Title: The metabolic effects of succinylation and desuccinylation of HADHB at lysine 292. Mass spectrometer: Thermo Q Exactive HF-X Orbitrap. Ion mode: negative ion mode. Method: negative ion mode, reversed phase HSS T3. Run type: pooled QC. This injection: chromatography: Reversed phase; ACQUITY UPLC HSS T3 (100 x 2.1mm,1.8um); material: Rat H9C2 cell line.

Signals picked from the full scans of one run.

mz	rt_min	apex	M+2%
85.0283	0.08	8.7e5	-
83.0241	0.26	4.6e6	-
83.0242	0.33	3.8e6	-
89.9947	0.56	1.1e6	-
176.9802	0.58	1.6e6	-
374.9850	0.58	4.7e5	-
314.9787	0.60	2.1e6	-
171.0269	0.61	4.0e6	-
478.9855	0.61	2.6e6	-
157.0109	0.61	1.5e6	-
154.9947	0.61	9.8e5	-
362.9805	0.63	3.8e6	-
447.0347	0.63	3.3e6	-
444.9831	0.63	2.9e6	-
526.9882	0.63	2.7e6	-
608.9922	0.63	2.3e6	-
158.9378	0.63	2.0e6	-
141.4554	0.63	1.3e6	-
838.0451	0.64	5.0e6	-
127.9956	0.64	1.9e6	-
209.0033	0.64	1.6e6	-
690.9958	0.64	1.5e6	-
473.1090	0.64	1.4e6	-
813.0173	0.65	6.2e6	-
145.0973	0.65	4.1e6	-
455.0141	0.65	3.2e6	-
895.0167	0.65	3.1e6	-
291.0070	0.65	2.9e6	-
373.0093	0.65	2.8e6	-
756.0348	0.65	2.4e6	-
76.2547	0.65	2.2e6	-
79.4484	0.65	2.2e6	-
238.9937	0.65	2.2e6	-
96.7551	0.65	2.1e6	-
537.0184	0.65	1.9e6	-
88.5601	0.65	1.7e6	-
619.0206	0.65	1.7e6	-
117.2558	0.65	1.5e6	-
76.2572	0.65	1.3e6	-
137.7566	0.65	1.2e6	-
227.1014	0.66	4.4e6	-
154.0614	0.69	2.8e6	-
450.7601	0.71	5.1e6	-
448.7621	0.71	4.3e6	-
189.9881	0.71	2.7e6	-
484.6699	0.73	5.1e6	-
427.7058	0.73	4.9e6	-
369.7489	0.73	4.2e6	-
368.7529	0.73	4.2e6	-
543.6250	0.73	3.8e6	-
572.6087	0.73	3.6e6	-
545.6240	0.73	3.1e6	-
523.6336	0.73	2.9e6	-
818.4562	0.73	2.6e6	-
631.5671	0.73	2.4e6	-
356.7763	0.73	2.1e6	-
405.7170	0.73	1.7e6	-
506.6233	0.74	5.8e6	-
582.6393	0.74	5.2e6	-
274.7922	0.74	5.0e6	-
812.3945	0.74	4.7e6	-
520.6047	0.74	4.6e6	-
228.8124	0.74	4.6e6	-
156.8769	0.74	4.5e6	-
514.6500	0.74	4.3e6	-
166.8596	0.74	4.2e6	-
398.7284	0.74	3.8e6	-
513.6488	0.74	3.7e6	-
516.6424	0.74	3.4e6	-
553.6121	0.74	2.9e6	-
508.6245	0.74	2.9e6	-
472.6564	0.74	1.9e6	-
619.5500	0.74	1.8e6	-
402.6899	0.75	6.1e6	-
485.6650	0.75	6.0e6	-
556.5954	0.75	6.0e6	-
288.7684	0.75	6.0e6	-
400.6920	0.75	5.7e6	-
397.7306	0.75	5.6e6	-
620.5435	0.75	5.5e6	-
602.5890	0.75	5.5e6	-
518.6035	0.75	5.4e6	-
792.4254	0.75	5.3e6	-
810.3988	0.75	5.3e6	-
168.8567	0.75	4.7e6	-
498.6398	0.75	4.4e6	-
346.7281	0.75	4.3e6	-
580.5596	0.75	4.1e6	-
542.6322	0.75	3.9e6	-
332.7491	0.75	3.8e6	-
399.7264	0.75	3.5e6	-
404.6848	0.75	3.4e6	-
546.6241	0.75	3.4e6	-
808.3947	0.75	3.3e6	-
516.6046	0.75	3.3e6	-
390.7106	0.75	3.2e6	-
566.5817	0.75	3.1e6	-
112.8952	0.75	3.1e6	-
718.5055	0.75	3.1e6	-
456.6545	0.75	2.9e6	-
354.7997	0.75	2.8e6	-
414.7344	0.75	2.8e6	-
814.3867	0.75	2.8e6	-
512.6504	0.75	2.7e6	-
367.7516	0.75	2.6e6	-
778.4588	0.75	2.4e6	-
239.9243	0.75	2.3e6	-
574.5609	0.76	5.2e6	-
426.7098	0.76	5.0e6	-
412.9631	0.76	4.7e6	-
462.6428	0.76	4.6e6	-
238.0941	0.76	4.6e6	-
404.7331	0.76	4.3e6	-
796.4146	0.76	4.2e6	-
470.9242	0.76	4.0e6	-
448.7139	0.76	3.9e6	-
355.0052	0.76	3.7e6	-
410.9654	0.76	3.5e6	-
402.7369	0.76	3.5e6	-
288.8160	0.76	3.3e6	-
457.6829	0.76	3.2e6	-
286.8188	0.76	3.0e6	-
493.6540	0.76	3.0e6	-
798.4207	0.76	2.9e6	-
522.6381	0.76	2.8e6	-
488.6639	0.76	2.7e6	-
344.7783	0.76	2.7e6	-
581.5903	0.76	2.6e6	-
492.6529	0.76	2.6e6	-
366.7563	0.76	2.5e6	-
483.6706	0.76	2.2e6	-
468.9235	0.76	2.1e6	-
119.9458	0.76	2.1e6	-
348.7713	0.76	2.0e6	-
299.8798	0.76	1.8e6	-
472.9198	0.76	1.7e6	-
420.1082	0.77	5.2e6	-
448.6686	0.77	5.2e6	-
92.9339	0.77	5.1e6	-
408.7402	0.77	5.1e6	-
225.9855	0.77	4.8e6	-
446.7161	0.77	4.7e6	-
346.7742	0.77	4.4e6	-
206.0011	0.77	4.3e6	-
334.7948	0.77	2.9e6	-
168.0271	0.77	2.8e6	-
444.7211	0.77	2.7e6	-
283.9441	0.77	2.5e6	-
341.9031	0.77	1.9e6	-
462.6902	0.77	1.9e6	-
464.6891	0.77	1.7e6	-
440.7144	0.77	1.7e6	-
285.9420	0.77	1.6e6	-
180.0658	0.79	3.4e6	-
611.1438	0.79	3.3e6	-
144.9662	0.79	2.9e6	-
296.8382	0.80	3.9e6	-
174.0294	0.80	3.4e6	-
243.9521	0.80	2.9e6	-
188.0450	0.80	2.4e6	-
598.6080	0.80	2.2e6	-
480.6983	0.80	1.9e6	-
243.0628	0.80	1.8e6	-
381.7383	0.80	1.5e6	-
490.7649	0.81	5.1e6	-
318.8860	0.81	3.9e6	-
374.8262	0.81	2.8e6	-
376.8256	0.81	2.2e6	-
209.0208	0.81	2.0e6	-
330.8670	0.81	2.0e6	-
226.0047	0.81	2.0e6	-
368.7762	0.81	2.0e6	-
250.8435	0.81	1.9e6	-
310.7984	0.81	1.8e6	-
148.0429	0.81	1.2e6	-
178.0059	0.81	1.2e6	-
338.9366	0.82	5.7e6	-
223.0189	0.82	4.9e6	-
432.8090	0.82	4.7e6	-
258.9132	0.82	4.7e6	-
280.9779	0.82	4.7e6	-
430.8092	0.82	3.9e6	-
316.8714	0.82	3.5e6	-
396.8952	0.82	3.5e6	-
137.1300	0.82	3.4e6	-
340.9346	0.82	3.2e6	-
606.6828	0.82	3.1e6	-
264.8962	0.82	3.1e6	-
201.0378	0.82	3.0e6	-
318.8669	0.82	3.0e6	-
488.7667	0.82	2.8e6	-
310.8164	0.82	2.8e6	-
398.8939	0.82	2.7e6	-
366.7779	0.82	2.4e6	-
454.8533	0.82	2.4e6	-
364.7796	0.82	2.3e6	-
296.8867	0.82	2.2e6	-
352.8483	0.82	2.2e6	-
178.9247	0.82	2.0e6	-
380.8146	0.82	1.9e6	-
308.8005	0.82	1.8e6	-
354.8455	0.82	1.8e6	-
282.9755	0.82	1.6e6	-
161.9927	0.82	1.5e6	-
406.7633	0.84	4.7e6	-
308.8200	0.84	4.3e6	-
472.6943	0.84	4.2e6	-
608.6785	0.84	4.2e6	-
464.7233	0.84	4.1e6	-
492.7599	0.84	3.9e6	-
306.8219	0.84	3.5e6	-
260.9761	0.84	3.2e6	-
206.9375	0.84	3.0e6	-
550.7149	0.84	3.0e6	-
344.9021	0.84	2.3e6	-
546.7270	0.84	2.0e6	-
332.8632	0.84	2.0e6	-
286.9440	0.84	1.7e6	-
118.9634	0.84	1.7e6	-
318.9349	0.84	1.6e6	-
399.7521	0.84	1.3e6	-
322.8556	0.85	3.8e6	-
204.9408	0.85	3.6e6	-
548.7224	0.85	3.1e6	-
126.9971	0.85	3.0e6	-
262.8999	0.85	2.9e6	-
320.8591	0.85	2.4e6	-
210.8297	0.85	1.6e6	-
208.9826	0.85	1.4e6	-
508.6676	0.86	2.8e6	-
573.6029	0.86	2.6e6	-
551.6109	0.86	2.5e6	-
572.6087	0.86	2.2e6	-
522.6830	0.86	2.1e6	-
482.6953	0.86	2.1e6	-
604.5878	0.86	2.0e6	-
422.7380	0.86	1.7e6	-
556.6378	0.86	1.4e6	-
526.6608	0.87	6.0e6	-
564.6322	0.87	2.4e6	-
820.4582	0.87	2.3e6	-
456.6859	0.87	2.2e6	-
497.6794	0.87	2.0e6	-
720.5048	0.87	1.9e6	-
455.6888	0.87	1.9e6	-
580.5978	0.87	1.6e6	-
154.8724	0.87	1.5e6	-
483.6697	0.87	1.1e6	-
117.0181	0.89	5.2e6	-
662.5403	0.89	3.1e6	-
522.6381	0.89	2.7e6	-
396.7319	0.89	2.6e6	-
439.7197	0.89	2.5e6	-
516.6487	0.89	2.3e6	-
402.7375	0.89	1.6e6	-
154.8868	0.89	1.4e6	-
176.9096	0.89	1.1e6	-
564.5823	0.90	4.7e6	-
96.9864	0.90	4.3e6	-
546.6241	0.90	1.8e6	-
566.5817	0.91	2.5e6	-
778.4587	0.91	2.0e6	-
812.3944	0.91	2.0e6	-
355.8415	0.91	1.8e6	-
171.0269	0.95	6.0e6	-
101.0231	0.95	4.6e6	-
255.2318	0.95	4.6e6	-
200.9720	0.95	4.1e6	-
260.9764	0.95	4.1e6	-
115.0389	0.95	3.5e6	-
203.0200	0.95	3.1e6	-
242.0790	0.95	3.0e6	-
178.0059	0.95	2.8e6	-
188.0200	0.95	2.2e6	-
161.0448	0.95	2.2e6	-
168.0420	0.96	5.4e6	-
402.9937	0.96	4.6e6	-
140.0105	0.96	4.4e6	-
103.0388	0.96	4.0e6	-
126.0020	0.96	3.1e6	-
79.9563	0.96	2.5e6	-
181.0373	0.96	1.8e6	-
468.9247	0.96	1.8e6	-
108.0112	0.96	1.5e6	-
154.0265	0.96	1.4e6	-
220.0315	0.96	1.3e6	-
130.0499	0.96	1.0e6	-
130.0610	0.97	6.1e6	-
357.0497	0.97	6.1e6	-
218.1031	0.97	5.6e6	-
243.9658	0.97	4.5e6	-
415.0069	0.97	4.0e6	-
244.0215	0.97	3.9e6	-
183.9618	0.97	3.7e6	-
174.0877	0.97	3.6e6	-
158.8457	0.97	3.3e6	-
280.0350	0.97	3.0e6	-
217.0486	0.97	2.8e6	-
287.9861	0.97	2.0e6	-
227.9827	0.97	1.9e6	-
472.9655	0.97	1.8e6	-
299.8797	0.97	1.7e6	-
131.0817	0.97	1.6e6	-
214.0474	0.97	1.6e6	-
219.0338	0.97	1.5e6	-
217.0166	0.97	1.5e6	-
345.9447	0.97	1.4e6	-
530.6955	0.97	1.3e6	-
128.0396	0.97	1.3e6	-
189.9881	0.97	1.2e6	-
377.0854	0.97	1.2e6	-
359.8829	0.97	1.2e6	-
241.9217	0.97	1.1e6	-
332.7981	0.99	6.3e6	-
390.8020	0.99	6.0e6	-
256.0590	0.99	5.9e6	-
388.7579	0.99	5.6e6	-
386.7614	0.99	4.6e6	-
390.7573	0.99	4.4e6	-
266.0036	0.99	4.4e6	-
448.7597	0.99	3.1e6	-
166.0377	0.99	2.6e6	-
286.8189	0.99	2.5e6	-
201.8009	0.99	2.2e6	-
348.7714	0.99	2.1e6	-
452.7563	0.99	1.8e6	-
170.8325	0.99	1.8e6	-
193.8149	0.99	1.3e6	-
392.8000	1.00	6.0e6	-
96.9585	1.00	5.7e6	-
248.8625	1.00	5.5e6	-
135.0289	1.00	5.1e6	-
136.9164	1.00	4.9e6	-
170.9011	1.00	4.4e6	-
197.0216	1.00	3.9e6	-
96.9615	1.00	3.8e6	-
216.8804	1.00	3.2e6	-
153.8677	1.00	2.8e6	-
394.7968	1.00	1.8e6	-
474.7863	1.00	1.8e6	-
172.8983	1.00	1.6e6	-
336.8395	1.00	1.6e6	-
312.8601	1.00	1.3e6	-
187.0964	1.00	8.9e5	-
470.7436	1.00	8.7e5	-
274.8388	1.01	5.9e6	-
276.8843	1.01	5.8e6	-
250.8597	1.01	4.5e6	-
450.7582	1.01	3.3e6	-
510.7616	1.01	2.1e6	-
199.0183	1.01	2.0e6	-
310.8637	1.01	1.8e6	-
138.9136	1.01	1.7e6	-
348.8198	1.01	1.6e6	-
290.8607	1.01	1.6e6	-
296.8684	1.01	9.3e5	-
368.7557	1.01	7.4e5	-
404.7319	1.02	1.7e6	-
258.0562	1.02	1.6e6	-
226.8153	1.02	1.6e6	-
402.7358	1.02	1.1e6	-
194.9349	1.02	1.0e6	-
348.9433	1.02	9.3e5	-
344.7770	1.04	2.0e6	-
252.8565	1.04	1.7e6	-
105.0179	1.05	4.4e6	-
128.9767	1.05	9.4e5	-
278.0535	1.06	1.8e6	-
532.7423	1.06	1.1e6	-
80.9737	1.06	6.5e5	-
185.0215	1.09	2.5e6	-
283.0503	1.09	2.2e6	-
214.0472	1.09	1.4e6	-
396.8422	1.10	2.8e6	-
576.8015	1.11	5.7e6	-
452.8031	1.11	5.0e6	-
273.0377	1.11	4.9e6	-
532.8411	1.11	3.6e6	-
514.7998	1.11	3.0e6	-
318.8761	1.11	2.9e6	-
454.8007	1.11	2.5e6	-
232.9013	1.11	2.3e6	-
241.0114	1.11	1.9e6	-
352.8594	1.11	1.4e6	-
252.4900	1.12	5.8e6	-
240.9766	1.12	5.1e6	-
412.8814	1.12	4.4e6	-
246.0207	1.12	3.9e6	-
156.9898	1.12	3.7e6	-
229.0110	1.12	3.3e6	-
136.8907	1.12	3.1e6	-
184.0194	1.12	2.8e6	-
112.0391	1.12	2.3e6	-
80.9620	1.12	1.9e6	-
117.9275	1.12	1.5e6	-
292.9228	1.14	4.7e6	-
386.0323	1.14	3.9e6	-
168.9900	1.14	3.2e6	-
166.0170	1.14	3.1e6	-
308.0990	1.14	2.3e6	-
